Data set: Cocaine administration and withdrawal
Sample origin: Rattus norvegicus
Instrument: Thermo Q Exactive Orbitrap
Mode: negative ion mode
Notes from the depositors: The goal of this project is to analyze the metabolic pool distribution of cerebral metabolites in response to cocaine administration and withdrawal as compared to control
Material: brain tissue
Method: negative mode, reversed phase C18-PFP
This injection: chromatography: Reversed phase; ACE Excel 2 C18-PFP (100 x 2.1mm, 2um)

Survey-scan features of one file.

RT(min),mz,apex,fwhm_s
2.34,616.9,1.4e4,1
2.34,253.1,1.2e4,2
2.34,376.0,1.2e4,3
2.34,398.1,1.2e4,2
2.34,694.0,7.5e3,3
2.34,244.1,6.4e3,4
2.34,718.1,6.2e3,3
2.34,739.2,6.2e3,2
2.34,696.4,6.0e3,3
2.34,659.1,5.9e3,3
2.35,258.1,2.8e4,2
2.35,233.1,1.0e4,2
2.35,715.2,6.5e3,3
2.37,636.4,8.6e3,3
2.37,221.1,8.2e3,2
2.37,972.2,6.4e3,4
2.38,971.5,6.4e3,4
2.38,248.0,2.3e4,2
2.38,326.1,1.6e4,4
2.38,801.7,1.2e4,3
2.38,468.2,7.8e3,2
2.38,812.4,7.5e3,2
2.38,394.2,7.1e3,3
2.39,389.2,3.7e4,2
2.39,272.1,1.1e4,2
2.39,801.3,8.8e3,4
2.39,330.2,8.6e3,2
2.39,310.2,8.2e3,2
2.39,492.3,8.2e3,2
2.39,958.4,5.8e3,8
2.40,325.1,1.1e4,2
2.40,413.1,8.9e3,5
2.40,766.2,6.2e3,5
2.40,484.1,5.7e3,3
2.41,383.3,1.0e4,3
2.41,466.2,1.0e4,2
2.41,249.1,5.9e3,3
2.41,947.7,5.7e3,5
2.41,458.1,1.2e4,2
2.41,354.1,9.9e3,2
2.41,802.2,7.8e3,3
2.41,728.8,7.4e3,6
2.42,269.1,3.7e4,2
2.42,851.3,2.7e4,1
2.42,572.1,1.3e4,3
2.42,862.3,8.0e3,3
2.42,729.6,7.9e3,3
2.43,370.2,1.3e4,2
2.43,463.3,1.2e4,2
2.44,260.1,2.4e4,2
2.45,580.2,1.3e4,3
2.45,327.1,1.0e4,2
2.45,314.2,9.7e3,2
2.45,602.1,6.1e3,3
2.45,879.7,1.1e4,3
2.45,315.1,5.8e3,2
2.45,456.1,5.7e3,2
2.46,192.1,3.1e4,2
2.46,165.0,1.0e4,3
2.46,448.9,6.9e3,3
2.46,486.1,6.1e3,3
2.47,275.1,2.1e4,3
2.47,468.2,6.4e3,3
2.48,446.2,1.3e4,2
2.48,578.3,7.1e3,2
2.48,457.1,6.7e3,2
2.48,222.1,1.1e4,2
2.48,227.2,8.8e3,3
2.48,284.2,6.2e3,3
2.49,915.7,9.5e3,5
2.49,417.3,9.3e3,3
2.49,206.1,6.9e3,2
2.49,297.1,6.8e3,2
2.50,203.1,1.2e4,4
2.50,657.3,9.0e3,2
2.50,351.2,8.0e3,4
2.50,774.3,5.9e3,3
2.51,884.4,1.1e4,5
2.51,924.0,9.4e3,4
2.51,895.7,7.5e3,4
2.51,279.2,6.1e3,3
2.52,884.7,2.6e4,4
2.52,380.2,1.4e4,2
2.52,923.5,7.0e3,4
2.52,895.3,6.1e3,5
2.53,912.6,1.8e4,3
2.53,885.1,1.8e4,3
2.53,833.7,1.5e4,3
2.53,245.1,1.2e4,2
2.53,450.3,1.1e4,2
2.53,864.4,8.3e3,4
2.53,954.3,1.8e4,2
2.53,405.1,7.2e3,2
2.53,976.3,6.3e3,2
2.53,844.9,6.1e3,4
2.53,548.1,5.8e3,2
2.54,975.8,5.8e3,5
2.55,126.1,1.8e4,2
2.55,661.6,9.5e3,2
2.55,549.2,8.2e3,2
2.56,221.1,1.5e4,2
2.56,578.1,8.4e3,3
2.57,144.0,2.6e4,2
2.57,214.1,6.4e3,3
2.57,389.1,8.9e3,2
2.57,990.4,8.6e3,4
2.57,427.3,7.0e3,2
2.57,478.2,6.0e3,5
2.58,576.1,2.4e4,2
2.58,728.9,9.0e3,3
2.58,752.0,7.7e3,6
2.58,989.4,6.4e3,5
2.58,598.2,5.8e3,5
2.59,372.2,5.7e3,3
2.60,302.1,1.7e4,2
2.60,215.1,1.2e4,2
2.60,453.3,7.5e3,5
2.60,265.2,6.4e3,3
2.60,576.2,1.9e4,4
2.60,454.1,8.5e3,4
2.60,840.8,7.2e3,4
2.61,829.0,2.0e4,3
2.61,436.2,1.9e4,4
2.61,851.2,1.5e4,3
2.61,592.5,9.0e3,4
2.61,206.5,6.5e3,3
2.62,873.3,8.7e3,3
2.62,512.1,7.7e3,4
2.63,858.2,4.0e4,2
2.63,500.4,8.9e3,2
2.63,766.5,6.9e3,3
2.64,751.1,3.8e4,2
2.64,803.9,1.5e4,2
2.64,271.1,1.4e4,3
2.64,226.2,1.0e4,21
2.64,801.0,6.1e3,2
2.64,755.0,3.7e4,2
2.64,275.2,2.1e4,2
2.64,194.1,1.6e4,2
2.64,288.2,1.2e4,2
2.64,411.2,1.0e4,2
2.64,610.2,9.2e3,3
2.64,766.8,8.4e3,4
2.64,814.1,7.6e3,3
2.64,664.3,7.0e3,2
2.65,755.4,1.1e4,4
2.65,883.0,5.8e3,5
2.66,123.1,7.0e3,2
2.66,501.2,6.1e3,3
2.66,793.1,5.8e3,5
2.67,886.7,2.3e4,2
2.67,897.2,5.9e3,2
2.68,819.4,7.1e3,3
2.68,973.2,6.3e3,4
2.68,424.1,3.8e4,5
2.69,932.3,6.5e3,2
2.70,562.2,1.0e4,2
2.70,761.0,8.0e3,2
2.70,570.4,8.0e3,2
2.70,842.4,7.2e3,4
2.70,762.3,6.0e3,2
2.71,271.2,1.1e4,2
2.71,951.3,9.1e3,2
2.71,473.2,6.6e3,2
2.71,320.0,6.2e3,1
2.71,399.2,6.1e3,2
2.71,571.3,6.9e3,3
2.71,373.2,6.5e3,2
2.72,916.6,1.9e4,2
2.72,471.3,1.3e4,2
2.72,468.1,7.2e3,4
2.73,538.1,6.4e3,2
2.73,861.1,6.0e3,7
2.74,837.2,3.0e4,2
2.74,828.8,2.2e4,3
2.74,814.2,1.6e4,6
2.74,847.4,1.1e4,2
2.74,996.8,9.8e3,2
2.74,439.6,7.9e3,3
2.74,417.3,7.4e3,3
2.74,355.2,6.6e3,2
2.75,588.0,1.9e4,2
2.75,436.2,1.8e4,3
2.75,829.0,1.6e4,3
2.75,851.1,9.8e3,2
2.75,859.3,8.1e3,3
2.75,828.3,8.0e3,2
2.75,601.8,1.1e4,2
2.75,520.2,7.7e3,5
2.75,655.2,7.2e3,3
2.75,286.2,6.9e3,2
2.75,512.0,6.4e3,3
2.76,242.2,2.3e4,2
2.76,378.1,1.7e4,3
2.76,467.2,9.7e3,2
2.76,712.1,9.4e3,2
2.77,780.6,1.8e4,2
2.77,380.2,1.5e4,3
2.77,520.0,9.0e3,5
2.77,631.3,8.8e3,4
